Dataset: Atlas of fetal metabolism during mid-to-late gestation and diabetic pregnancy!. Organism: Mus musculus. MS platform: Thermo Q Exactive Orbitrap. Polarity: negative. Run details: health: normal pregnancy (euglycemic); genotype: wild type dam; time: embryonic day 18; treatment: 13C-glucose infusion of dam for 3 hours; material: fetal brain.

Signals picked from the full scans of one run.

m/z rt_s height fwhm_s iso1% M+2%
406.8787 1081 1.2e4 21 - -
461.9629 1081 9.8e3 24 - -
372.8912 1084 8.1e4 27 - -
356.8830 1084 7.7e4 21 - -
336.8867 1084 7.1e4 24 - -
303.9007 1084 7.0e4 24 - -
344.8748 1084 6.8e4 27 - -
438.8624 1084 6.2e4 24 - -
364.8707 1084 6.1e4 28 - -
366.8829 1084 6.0e4 34 - -
417.8531 1084 5.0e4 28 - -
311.8894 1084 4.5e4 31 - -
478.8548 1084 3.8e4 24 - -
470.8340 1084 2.8e4 31 - -
320.9013 1084 2.7e4 24 - -
292.9101 1084 2.2e4 14 - -
371.8678 1084 2.1e4 17 - -
258.9080 1084 1.9e4 17 - -
210.0789 1084 1.9e4 41 - -
589.9081 1084 1.7e4 14 - -
524.8273 1084 1.7e4 21 - -
330.8950 1084 1.7e4 14 - -
238.9116 1084 1.1e4 27 - -
409.8648 1088 6.9e4 21 - -
389.8679 1088 6.4e4 21 - -
462.8465 1088 6.1e4 24 - -
397.8567 1088 6.0e4 27 - -
495.8320 1088 6.0e4 28 - -
548.8131 1088 5.6e4 28 - -
505.8314 1088 5.3e4 28 - -
419.8640 1088 5.2e4 28 - -
450.8389 1088 4.9e4 21 - -
333.8965 1088 4.7e4 24 - -
373.8826 1088 4.5e4 21 - -
503.8205 1088 4.2e4 34 - -
556.8022 1088 4.2e4 28 - -
439.8602 1088 4.0e4 24 - -
386.8785 1088 3.9e4 28 - -
568.8103 1088 3.7e4 28 - -
523.8162 1088 3.5e4 28 - -
